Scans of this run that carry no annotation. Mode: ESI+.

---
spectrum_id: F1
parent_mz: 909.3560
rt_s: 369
mz: [155.107, 201.086, 241.914, 293.112, 324.237, 337.182, 407.032, 412.185, 415.214, 416.223, 419.820, 437.193, 437.412, 438.198, 440.799, 454.153, 471.160, 490.138, 490.721, 491.131, 493.113, 495.153, 496.152, 497.145, 498.156, 499.166, 500.154, 525.155, 533.148, 535.836, 537.296, 541.224, 605.128, 619.115, 630.538, 652.230]
rel: [8, 9, 10, 9, 9, 9, 8, 9, 7, 8, 8, 100, 9, 33, 8, 9, 9, 12, 9, 12, 12, 13, 11, 19, 9, 13, 8, 8, 8, 11, 9, 9, 8, 8, 8, 8]

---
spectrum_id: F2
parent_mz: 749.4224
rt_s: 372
mz: [83.967, 111.112, 131.064, 135.084, 169.098, 187.029, 213.155, 237.130, 250.913, 298.030, 300.148, 303.113, 332.033, 334.232, 339.284, 356.873, 363.968, 409.120, 415.210, 417.245, 419.792, 437.195, 438.195, 439.192, 452.224, 453.142, 481.160, 529.103, 571.207, 572.072, 608.831, 619.056, 633.027, 666.939, 674.790, 728.381]
rel: [12, 10, 9, 10, 14, 9, 9, 14, 16, 12, 13, 8, 10, 12, 10, 8, 8, 9, 9, 11, 11, 100, 26, 12, 12, 8, 9, 8, 10, 8, 11, 9, 9, 9, 11, 8]

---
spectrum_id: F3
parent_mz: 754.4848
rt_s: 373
mz: [136.073, 140.034, 166.061, 184.071, 212.140, 241.957, 303.982, 331.107, 343.224, 366.981, 382.772, 411.725, 418.969, 437.193, 438.194, 438.248, 438.964, 439.194, 440.188, 453.170, 453.832, 455.022, 460.876, 481.958, 482.150, 493.036, 499.097, 574.899, 585.659, 639.083, 641.990, 643.028, 656.379, 664.815, 682.168, 701.171]
rel: [7, 5, 6, 30, 6, 11, 6, 5, 6, 6, 8, 10, 7, 100, 32, 13, 5, 10, 6, 8, 6, 5, 5, 6, 7, 8, 6, 6, 6, 8, 6, 6, 6, 5, 6, 6]

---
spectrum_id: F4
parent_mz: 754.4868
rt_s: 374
mz: [54.923, 125.027, 136.073, 161.013, 183.116, 183.151, 184.072, 184.102, 217.067, 219.055, 243.091, 249.144, 256.091, 269.042, 341.272, 342.856, 343.173, 357.241, 361.352, 415.218, 431.232, 435.125, 437.126, 437.192, 437.298, 437.417, 438.197, 439.207, 441.154, 504.972, 514.058, 532.868, 536.439, 543.025, 544.105, 572.747]
rel: [7, 6, 9, 8, 7, 9, 21, 6, 6, 6, 6, 8, 5, 6, 7, 7, 6, 7, 10, 6, 6, 8, 8, 100, 6, 8, 52, 16, 6, 6, 6, 6, 8, 6, 7, 6]

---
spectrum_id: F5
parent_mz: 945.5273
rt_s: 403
mz: [151.999, 168.032, 183.886, 184.071, 236.937, 245.097, 298.315, 313.269, 314.290, 330.987, 339.314, 354.279, 437.196, 437.279, 438.353, 447.317, 480.837, 482.299, 494.212, 496.342, 496.403, 497.344, 498.242, 500.283, 518.323, 554.178, 572.172, 573.242, 590.233, 641.401, 720.169, 786.113, 800.322, 825.405, 903.513, 904.508]
rel: [10, 12, 13, 9, 11, 13, 9, 11, 9, 11, 10, 14, 11, 11, 10, 9, 9, 9, 10, 100, 15, 34, 20, 10, 9, 10, 13, 9, 12, 10, 11, 10, 10, 13, 10, 10]

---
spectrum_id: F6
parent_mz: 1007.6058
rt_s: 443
mz: [104.105, 184.072, 341.304, 482.328, 504.302, 504.392, 506.367, 507.355, 524.370, 525.374, 526.287, 526.380, 527.300, 546.352]
rel: [6, 11, 4, 8, 3, 3, 6, 4, 100, 38, 14, 5, 5, 4]

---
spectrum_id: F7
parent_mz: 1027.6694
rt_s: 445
mz: [104.102, 151.064, 153.993, 251.165, 268.026, 310.306, 312.087, 335.407, 347.091, 395.283, 421.194, 459.286, 497.402, 520.524, 524.370, 524.423, 525.379, 526.276, 526.393, 528.500, 546.354, 546.420, 546.503, 547.358, 548.352, 550.425, 552.708, 631.323, 644.376, 705.442, 725.600, 797.592, 859.614, 952.637, 991.675, 1025.646]
rel: [9, 5, 5, 6, 7, 5, 8, 7, 8, 5, 5, 5, 5, 5, 22, 7, 8, 5, 9, 5, 100, 11, 6, 48, 6, 5, 7, 5, 5, 5, 5, 5, 5, 5, 5, 5]

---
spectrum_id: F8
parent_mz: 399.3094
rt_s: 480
mz: [81.066, 105.067, 116.973, 125.001, 130.054, 130.076, 139.073, 142.083, 150.096, 155.070, 171.115, 174.982, 181.851, 184.096, 185.082, 186.073, 191.066, 215.031, 240.189, 243.187, 247.233, 256.005, 264.271, 265.280, 271.198, 282.269, 286.120, 319.192, 321.199, 332.309, 339.211, 341.191, 361.314, 383.325, 397.235, 399.308]
rel: [10, 20, 8, 6, 11, 8, 9, 11, 11, 8, 8, 8, 14, 8, 10, 9, 11, 6, 11, 8, 10, 21, 10, 12, 10, 8, 10, 8, 9, 13, 10, 9, 9, 7, 8, 100]

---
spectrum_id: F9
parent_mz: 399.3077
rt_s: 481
mz: [81.056, 97.061, 117.063, 130.033, 130.061, 134.999, 157.000, 176.096, 180.954, 184.069, 186.076, 188.137, 222.134, 225.161, 252.184, 264.268, 280.316, 283.279, 284.300, 285.119, 313.201, 314.127, 319.192, 332.265, 337.211, 341.187, 353.438, 357.196, 366.418, 397.240, 397.373, 397.448, 399.308]
rel: [14, 11, 9, 8, 13, 7, 8, 13, 7, 11, 12, 10, 9, 9, 12, 8, 8, 6, 6, 7, 10, 6, 5, 6, 6, 10, 4, 6, 10, 4, 8, 10, 100]

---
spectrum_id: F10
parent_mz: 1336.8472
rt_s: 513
mz: [677.397, 679.418, 680.420, 680.521, 681.422, 782.554]
rel: [4, 100, 43, 4, 11, 3]

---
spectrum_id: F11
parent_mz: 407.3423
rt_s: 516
mz: [85.098, 96.076, 111.113, 119.083, 124.997, 129.069, 133.084, 137.125, 147.016, 151.092, 174.139, 177.108, 182.192, 184.070, 185.074, 189.003, 195.124, 227.181, 236.240, 261.782, 264.266, 264.325, 265.270, 273.123, 279.271, 307.239, 332.251, 346.203, 355.193, 368.386, 370.378, 384.817, 389.746, 391.334, 405.343, 407.342]
rel: [6, 3, 2, 2, 5, 2, 3, 2, 2, 5, 2, 3, 2, 16, 2, 2, 4, 2, 2, 2, 10, 2, 2, 2, 2, 2, 2, 2, 2, 2, 2, 2, 2, 2, 2, 100]

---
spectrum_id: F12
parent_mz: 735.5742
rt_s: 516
mz: [84.034, 120.963, 125.005, 126.056, 160.164, 164.007, 179.095, 184.034, 184.071, 185.074, 186.076, 204.081, 208.135, 313.279, 327.748, 339.650, 366.198, 368.014, 369.350, 378.166, 379.282, 380.282, 381.287, 422.247, 437.309, 456.020, 471.373, 488.483, 556.518, 565.520, 591.558, 596.500, 634.578, 679.420, 679.513, 732.519]
rel: [5, 4, 5, 5, 6, 7, 4, 5, 100, 8, 8, 5, 5, 4, 6, 5, 5, 5, 5, 4, 65, 33, 10, 7, 5, 5, 5, 5, 4, 4, 6, 4, 4, 4, 5, 5]

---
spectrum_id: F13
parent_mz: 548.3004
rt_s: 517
mz: [91.054, 110.083, 119.082, 129.051, 130.067, 133.059, 135.072, 148.025, 151.081, 184.073, 199.146, 202.099, 211.200, 262.119, 263.130, 264.125, 264.267, 265.137, 277.137, 323.182, 330.987, 333.266, 356.310, 364.180, 374.387, 376.209, 386.929, 406.230, 409.358, 413.142, 418.314, 487.319, 505.304, 531.263, 545.534, 548.306]
rel: [14, 15, 100, 11, 11, 24, 11, 9, 14, 11, 14, 12, 13, 11, 18, 12, 15, 10, 13, 9, 9, 12, 10, 10, 11, 13, 13, 10, 16, 10, 10, 12, 10, 10, 13, 15]

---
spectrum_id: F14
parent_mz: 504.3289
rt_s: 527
mz: [95.081, 97.022, 135.073, 163.109, 163.127, 166.120, 177.061, 179.073, 181.122, 182.135, 190.018, 190.121, 194.111, 197.075, 208.132, 211.142, 219.110, 234.103, 236.123, 236.147, 238.134, 250.882, 254.144, 277.123, 293.187, 306.173, 318.128, 332.182, 349.911, 361.231, 383.321, 388.238, 392.203, 444.312, 445.310, 504.326]
rel: [19, 12, 13, 13, 14, 12, 13, 14, 20, 13, 14, 32, 12, 17, 19, 12, 14, 15, 81, 12, 12, 12, 15, 12, 14, 14, 14, 54, 13, 13, 12, 16, 38, 40, 36, 100]

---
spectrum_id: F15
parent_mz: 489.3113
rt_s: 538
mz: [79.046, 109.103, 121.058, 127.034, 132.095, 136.073, 172.110, 184.885, 185.071, 193.110, 196.944, 207.169, 213.169, 219.093, 240.121, 266.151, 294.267, 294.308, 301.202, 324.105, 334.163, 342.154, 344.253, 363.162, 364.321, 369.332, 374.151, 391.356, 400.433, 427.343, 444.416, 471.300, 486.283, 487.295, 487.360, 489.310]
rel: [8, 10, 8, 11, 11, 13, 10, 9, 8, 7, 7, 9, 11, 7, 9, 10, 7, 9, 11, 10, 8, 13, 7, 8, 11, 10, 9, 9, 10, 8, 7, 7, 12, 8, 9, 100]

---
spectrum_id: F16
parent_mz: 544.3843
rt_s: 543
mz: [99.112, 109.095, 117.061, 133.062, 137.151, 146.982, 156.062, 161.057, 161.129, 162.056, 179.070, 180.065, 189.053, 192.144, 194.092, 195.102, 197.078, 207.063, 208.065, 225.074, 226.074, 227.079, 243.086, 264.124, 266.122, 267.167, 269.192, 285.300, 312.298, 313.271, 329.257, 345.257, 415.352, 432.244, 522.534, 528.380]
rel: [9, 10, 10, 11, 10, 10, 11, 15, 10, 12, 37, 13, 15, 11, 10, 19, 15, 47, 10, 100, 19, 11, 12, 11, 11, 12, 10, 13, 10, 10, 10, 10, 12, 11, 13, 10]

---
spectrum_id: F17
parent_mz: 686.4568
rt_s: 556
mz: [115.071, 127.076, 131.033, 131.071, 166.095, 184.072, 185.077, 205.122, 219.172, 220.173, 272.241, 279.122, 280.125, 281.125, 327.183, 335.180, 335.261, 337.186, 352.210, 355.275, 388.182, 415.171, 438.378, 445.184, 446.195, 447.201, 447.303, 457.307, 478.987, 494.405, 495.334, 501.248, 557.311, 574.514, 609.434, 647.553]
rel: [12, 13, 10, 11, 9, 45, 11, 20, 36, 10, 11, 100, 20, 9, 9, 31, 10, 10, 15, 9, 9, 15, 9, 71, 28, 14, 9, 10, 9, 9, 13, 10, 10, 9, 9, 11]

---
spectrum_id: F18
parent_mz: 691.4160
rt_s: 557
mz: [79.051, 127.139, 135.114, 174.785, 181.139, 184.072, 204.102, 219.208, 234.158, 237.100, 254.224, 280.125, 281.128, 307.141, 311.238, 331.165, 333.201, 334.286, 336.186, 337.233, 356.310, 369.354, 370.359, 383.320, 385.237, 447.196, 490.316, 505.334, 549.472, 553.455, 562.433, 607.497, 646.542, 688.484, 689.474, 691.421]
rel: [11, 8, 8, 9, 9, 67, 9, 9, 9, 8, 8, 29, 9, 7, 9, 7, 8, 9, 9, 8, 8, 8, 9, 8, 8, 11, 8, 7, 13, 10, 7, 8, 8, 14, 11, 100]

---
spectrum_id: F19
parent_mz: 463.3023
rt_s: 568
mz: [81.065, 98.978, 110.067, 120.056, 123.050, 133.840, 134.994, 135.957, 137.046, 141.049, 142.055, 162.112, 183.049, 187.149, 198.084, 198.221, 207.063, 253.075, 271.143, 280.805, 283.265, 289.837, 304.235, 350.198, 351.177, 351.244, 352.182, 353.181, 370.459, 378.197, 419.235, 420.276, 420.309, 421.336, 423.330, 463.301]
rel: [10, 7, 9, 8, 8, 7, 14, 7, 7, 15, 8, 9, 11, 10, 7, 6, 10, 7, 7, 7, 8, 12, 9, 8, 65, 9, 17, 9, 12, 9, 12, 7, 7, 8, 14, 100]

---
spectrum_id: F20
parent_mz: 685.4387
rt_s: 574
mz: [99.027, 107.084, 135.112, 147.006, 149.128, 150.100, 184.073, 189.108, 189.166, 197.972, 200.120, 219.169, 227.124, 229.142, 251.118, 263.231, 264.261, 269.169, 277.149, 277.222, 294.209, 323.145, 339.286, 440.211, 450.290, 453.243, 493.375, 493.386, 494.393, 510.387, 533.414, 553.345, 633.499, 634.508, 667.457, 685.430]
rel: [17, 13, 12, 15, 13, 16, 24, 15, 13, 14, 15, 15, 15, 21, 13, 12, 12, 23, 13, 12, 14, 13, 24, 16, 13, 15, 14, 29, 14, 15, 18, 27, 13, 12, 13, 100]

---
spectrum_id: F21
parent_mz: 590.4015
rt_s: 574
mz: [87.038, 100.124, 123.107, 127.018, 128.035, 152.079, 153.096, 162.066, 163.144, 176.062, 181.051, 184.072, 191.091, 194.128, 206.969, 214.999, 234.134, 251.159, 261.113, 267.128, 309.327, 310.313, 311.262, 314.282, 327.341, 338.340, 346.166, 461.273, 462.251, 477.361, 478.279, 514.378, 533.249, 587.550, 588.399, 590.400]
rel: [17, 14, 14, 18, 16, 18, 13, 17, 18, 18, 21, 29, 14, 16, 14, 14, 14, 14, 16, 24, 16, 26, 14, 16, 13, 15, 14, 14, 13, 17, 28, 18, 15, 17, 27, 100]

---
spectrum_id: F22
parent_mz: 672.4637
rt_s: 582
mz: [101.068, 119.041, 132.101, 133.102, 137.099, 147.045, 179.143, 207.101, 233.080, 234.076, 235.091, 244.129, 257.256, 261.164, 262.074, 268.117, 279.084, 281.154, 284.142, 292.163, 297.092, 322.125, 326.176, 335.144, 336.142, 353.153, 377.265, 440.260, 448.195, 479.312, 514.919, 568.454, 604.536, 669.481, 670.434, 672.454]
rel: [14, 14, 44, 14, 14, 15, 14, 32, 18, 13, 14, 15, 13, 15, 16, 14, 100, 14, 14, 15, 88, 14, 14, 14, 16, 21, 14, 13, 14, 13, 13, 14, 16, 17, 26, 18]

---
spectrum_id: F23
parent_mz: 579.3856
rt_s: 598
mz: [83.081, 101.067, 113.065, 124.091, 132.097, 157.131, 170.052, 214.078, 216.920, 222.110, 223.059, 230.108, 242.118, 246.230, 249.042, 249.077, 252.262, 264.263, 280.251, 305.178, 324.297, 325.372, 349.174, 365.204, 380.259, 392.166, 414.403, 465.246, 466.233, 467.264, 479.272, 516.407, 535.300, 535.347, 577.372, 579.386]
rel: [13, 13, 10, 11, 10, 12, 10, 13, 11, 14, 11, 11, 11, 12, 13, 11, 10, 11, 14, 12, 11, 10, 10, 11, 14, 13, 16, 27, 14, 20, 12, 13, 11, 13, 42, 100]

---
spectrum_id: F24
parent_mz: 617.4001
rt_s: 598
mz: [84.041, 89.056, 104.105, 164.930, 167.977, 168.021, 171.112, 194.100, 212.116, 223.071, 226.028, 236.099, 252.133, 263.081, 263.262, 280.238, 286.243, 293.115, 306.124, 332.137, 344.768, 363.292, 375.148, 393.153, 460.294, 467.788, 473.792, 505.281, 506.279, 507.282, 575.489, 614.813, 615.451, 615.489, 615.582, 617.398]
rel: [11, 8, 10, 11, 10, 10, 13, 9, 10, 12, 8, 8, 8, 10, 11, 8, 8, 12, 9, 10, 9, 12, 9, 20, 8, 9, 10, 18, 16, 10, 9, 9, 15, 12, 35, 100]

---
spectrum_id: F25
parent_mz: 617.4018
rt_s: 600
mz: [89.052, 173.123, 176.115, 177.050, 186.993, 211.093, 213.140, 229.190, 238.267, 263.189, 264.260, 268.266, 279.089, 280.089, 292.047, 298.671, 327.251, 328.154, 338.095, 339.280, 358.275, 393.149, 424.303, 427.298, 444.248, 445.309, 457.340, 505.276, 519.435, 549.482, 561.360, 569.046, 615.438, 615.481, 615.575, 617.400]
rel: [13, 12, 12, 10, 15, 12, 10, 9, 12, 12, 14, 12, 11, 18, 14, 12, 10, 10, 10, 10, 13, 12, 9, 11, 14, 10, 9, 39, 11, 9, 10, 10, 10, 20, 26, 100]

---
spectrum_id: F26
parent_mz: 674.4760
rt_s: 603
mz: [66.041, 142.930, 160.106, 181.200, 182.079, 191.074, 193.084, 195.098, 219.058, 221.079, 233.080, 235.089, 237.072, 239.090, 240.096, 244.167, 251.084, 255.083, 256.091, 257.099, 261.077, 262.075, 277.111, 279.084, 280.086, 289.145, 297.096, 307.151, 313.162, 338.334, 353.160, 354.155, 505.284, 617.409, 671.479, 672.562]
rel: [13, 14, 13, 14, 13, 17, 18, 20, 19, 23, 27, 28, 21, 25, 24, 14, 22, 18, 13, 34, 16, 14, 15, 100, 34, 33, 22, 15, 32, 17, 32, 23, 15, 19, 32, 14]

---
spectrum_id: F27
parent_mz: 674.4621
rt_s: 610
mz: [95.081, 125.090, 151.081, 187.824, 196.036, 199.084, 211.142, 217.094, 221.146, 232.134, 233.083, 237.075, 239.092, 240.090, 248.117, 249.109, 276.123, 279.090, 284.887, 293.172, 294.135, 295.169, 313.145, 335.214, 351.192, 353.158, 369.229, 391.279, 392.283, 421.255, 422.262, 478.314, 531.423, 671.491, 672.492, 674.458]
rel: [14, 15, 16, 17, 16, 14, 14, 16, 18, 15, 22, 20, 32, 17, 16, 14, 15, 27, 13, 21, 23, 13, 14, 16, 14, 17, 14, 33, 17, 30, 20, 27, 14, 26, 22, 100]

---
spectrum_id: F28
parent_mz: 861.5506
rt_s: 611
mz: [133.082, 149.055, 184.072, 259.176, 267.040, 267.122, 279.231, 285.026, 295.109, 304.124, 322.133, 363.168, 379.218, 415.175, 471.236, 527.294, 528.302, 563.223, 564.229, 581.244, 583.358, 603.537, 619.290, 637.301, 666.483, 725.547, 731.414, 733.814, 737.345, 780.552, 800.523, 801.643, 802.501, 858.590, 859.537, 861.555]
rel: [31, 28, 57, 28, 30, 28, 27, 28, 28, 35, 56, 33, 34, 70, 75, 100, 29, 69, 33, 76, 39, 37, 38, 38, 39, 67, 46, 30, 28, 27, 81, 27, 27, 29, 37, 93]

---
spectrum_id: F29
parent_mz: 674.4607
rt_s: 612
mz: [82.879, 133.084, 177.074, 197.097, 197.248, 229.139, 239.088, 240.094, 250.139, 251.127, 283.148, 293.172, 294.132, 294.164, 299.111, 304.190, 313.271, 319.135, 319.672, 326.191, 327.168, 331.197, 336.219, 347.057, 391.273, 411.302, 421.364, 447.308, 528.421, 533.371, 535.343, 537.392, 611.467, 671.480, 672.461, 674.458]
rel: [14, 26, 16, 14, 14, 15, 16, 18, 33, 14, 14, 26, 27, 14, 19, 15, 14, 14, 14, 17, 14, 16, 14, 16, 21, 16, 16, 15, 14, 20, 17, 14, 19, 42, 16, 100]

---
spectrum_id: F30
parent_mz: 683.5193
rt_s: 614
mz: [107.049, 135.077, 155.910, 177.090, 181.045, 187.079, 187.102, 189.092, 205.084, 216.138, 223.094, 233.077, 234.081, 234.148, 244.134, 251.090, 252.092, 252.885, 262.199, 269.101, 270.099, 279.158, 288.121, 290.139, 304.166, 306.134, 307.150, 308.147, 309.151, 325.162, 348.135, 364.211, 380.207, 382.217, 513.543, 574.333]
rel: [4, 4, 4, 7, 4, 9, 4, 6, 19, 6, 7, 31, 8, 4, 6, 84, 6, 5, 5, 100, 13, 8, 14, 12, 4, 11, 9, 41, 8, 41, 6, 7, 6, 8, 4, 6]

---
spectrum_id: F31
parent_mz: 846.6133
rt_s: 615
mz: [93.068, 124.113, 124.994, 135.114, 143.080, 146.980, 178.126, 184.072, 185.074, 233.079, 246.015, 279.090, 280.095, 280.135, 297.097, 299.108, 302.137, 340.207, 341.308, 348.148, 477.260, 478.299, 560.435, 597.482, 661.609, 666.491, 667.980, 721.476, 722.548, 725.549, 779.526, 780.556, 781.561, 782.562, 843.717, 846.610]
rel: [18, 20, 18, 18, 22, 27, 20, 96, 21, 18, 18, 30, 23, 17, 70, 18, 19, 18, 17, 33, 21, 18, 18, 32, 58, 27, 19, 31, 17, 30, 18, 100, 31, 23, 19, 68]

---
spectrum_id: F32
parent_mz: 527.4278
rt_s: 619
mz: [98.996, 113.863, 148.086, 169.126, 180.076, 190.062, 199.148, 207.064, 222.193, 227.202, 233.162, 263.160, 264.274, 293.262, 296.166, 305.207, 307.280, 311.245, 320.159, 327.989, 344.234, 422.178, 442.244, 459.384, 467.802, 469.330, 476.380, 483.242, 486.262, 508.023, 520.414, 523.971, 525.287, 525.420, 525.898, 527.429]
rel: [6, 5, 5, 6, 4, 6, 4, 5, 6, 4, 4, 4, 5, 4, 4, 4, 6, 4, 5, 6, 5, 5, 5, 4, 5, 4, 4, 4, 4, 4, 4, 4, 4, 15, 4, 100]

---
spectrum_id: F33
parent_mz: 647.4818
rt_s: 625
mz: [82.940, 95.081, 104.004, 109.092, 111.080, 153.079, 173.112, 176.062, 192.169, 194.108, 257.189, 264.267, 317.213, 325.197, 333.200, 335.224, 341.352, 362.251, 363.213, 366.330, 391.243, 450.306, 475.343, 484.365, 485.494, 522.256, 533.321, 535.400, 537.375, 546.392, 557.378, 602.543, 633.291, 644.581, 645.467, 647.485]
rel: [11, 14, 11, 13, 14, 11, 10, 10, 12, 11, 10, 9, 10, 11, 10, 10, 10, 13, 11, 10, 19, 10, 14, 10, 10, 12, 12, 11, 13, 11, 11, 10, 11, 12, 17, 100]

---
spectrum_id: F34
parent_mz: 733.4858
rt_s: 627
mz: [47.929, 71.967, 89.054, 90.974, 125.001, 133.086, 158.020, 169.095, 184.072, 233.168, 251.084, 262.080, 264.267, 280.096, 281.095, 339.292, 369.228, 402.381, 438.190, 475.318, 478.308, 519.381, 536.361, 561.338, 561.547, 562.353, 574.466, 576.602, 589.564, 597.451, 621.360, 622.389, 634.575, 703.579, 731.587, 733.487]
rel: [8, 7, 8, 7, 11, 9, 8, 7, 100, 8, 8, 8, 7, 8, 7, 8, 9, 7, 7, 11, 7, 10, 8, 7, 8, 7, 7, 7, 8, 8, 11, 9, 8, 8, 8, 47]

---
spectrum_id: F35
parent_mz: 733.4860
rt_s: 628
mz: [124.996, 181.080, 184.071, 185.076, 233.092, 235.050, 238.086, 242.295, 252.114, 253.913, 260.240, 276.267, 279.089, 280.090, 299.101, 305.169, 338.135, 376.205, 409.225, 415.007, 444.345, 458.327, 488.026, 520.319, 520.532, 560.549, 561.333, 565.430, 620.402, 661.595, 670.511, 673.469, 673.509, 730.522, 731.436, 733.488]
rel: [7, 5, 100, 6, 6, 6, 6, 6, 5, 6, 6, 9, 17, 5, 6, 8, 7, 6, 6, 5, 7, 6, 5, 5, 7, 6, 8, 5, 6, 6, 5, 6, 8, 13, 6, 33]

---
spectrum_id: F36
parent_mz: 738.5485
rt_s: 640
mz: [46.051, 95.081, 124.998, 131.067, 137.109, 145.991, 146.980, 153.067, 163.073, 181.051, 184.072, 191.070, 209.074, 225.079, 235.062, 253.066, 253.101, 297.276, 302.131, 304.149, 308.284, 313.273, 348.148, 349.164, 357.211, 433.227, 474.329, 524.353, 596.465, 599.496, 638.314, 655.488, 703.900, 736.477, 736.677, 738.548]
rel: [4, 3, 4, 3, 4, 4, 3, 3, 3, 8, 8, 4, 6, 3, 3, 14, 5, 3, 3, 3, 3, 7, 3, 3, 3, 3, 3, 3, 3, 13, 3, 3, 4, 4, 4, 100]

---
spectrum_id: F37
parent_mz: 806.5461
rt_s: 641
mz: [87.039, 117.087, 146.980, 175.135, 184.072, 185.072, 190.160, 203.125, 259.176, 271.084, 279.155, 299.304, 311.107, 312.111, 318.184, 337.229, 343.154, 365.152, 524.321, 548.826, 621.491, 623.500, 625.516, 627.388, 671.484, 738.555, 738.701, 739.554, 740.561, 740.604, 747.143, 747.492, 748.504, 749.508, 769.479, 804.632]
rel: [15, 11, 13, 13, 59, 29, 12, 23, 13, 13, 11, 12, 24, 14, 15, 13, 17, 13, 11, 11, 13, 11, 17, 12, 18, 100, 13, 40, 20, 16, 12, 25, 16, 20, 12, 19]

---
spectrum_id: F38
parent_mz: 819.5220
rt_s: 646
mz: [110.066, 124.102, 125.000, 127.038, 133.077, 184.070, 185.074, 226.946, 265.106, 265.992, 267.147, 268.094, 273.166, 279.135, 283.113, 305.106, 306.102, 321.091, 391.277, 393.309, 463.225, 531.377, 553.314, 610.469, 652.437, 700.481, 729.517, 759.498, 759.579, 760.514, 815.569, 815.707, 816.023, 816.562, 817.573, 819.521]
rel: [14, 12, 14, 15, 16, 100, 17, 12, 12, 13, 14, 12, 13, 13, 14, 13, 17, 15, 13, 14, 16, 15, 13, 13, 16, 18, 13, 12, 15, 12, 13, 13, 16, 25, 33, 85]

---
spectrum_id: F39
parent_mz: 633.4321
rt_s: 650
mz: [109.095, 139.109, 144.977, 162.041, 184.078, 191.106, 194.117, 196.066, 199.126, 223.053, 239.059, 240.056, 241.066, 264.268, 277.217, 292.235, 309.273, 321.894, 339.017, 348.240, 371.198, 446.275, 465.247, 488.491, 499.372, 521.310, 524.258, 524.319, 547.383, 585.548, 623.937, 630.482, 631.484, 631.548, 631.597, 633.432]
rel: [13, 14, 11, 10, 12, 12, 10, 12, 12, 18, 12, 11, 10, 11, 18, 13, 12, 12, 11, 11, 11, 13, 11, 13, 10, 49, 12, 13, 10, 11, 11, 11, 19, 16, 10, 100]

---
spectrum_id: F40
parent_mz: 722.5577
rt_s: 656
mz: [101.064, 117.089, 146.980, 149.002, 153.099, 155.137, 184.070, 209.232, 246.141, 262.146, 264.216, 267.327, 274.147, 285.841, 290.135, 306.136, 307.264, 336.141, 337.282, 351.182, 353.147, 383.337, 392.206, 408.193, 411.154, 429.007, 542.493, 564.529, 577.518, 653.466, 661.428, 664.079, 666.479, 667.469, 718.555, 722.557]
rel: [11, 9, 14, 10, 10, 10, 40, 11, 22, 10, 10, 10, 10, 9, 16, 11, 10, 33, 10, 10, 11, 10, 9, 14, 13, 11, 38, 9, 11, 11, 9, 9, 40, 14, 15, 100]

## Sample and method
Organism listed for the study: Homo sapiens
Mass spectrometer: maXis
Preparation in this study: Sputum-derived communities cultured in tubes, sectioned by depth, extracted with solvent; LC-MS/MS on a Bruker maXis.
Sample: material: sputum culture section; treatment: tobramycin
Title: 3D WinCF Tubes
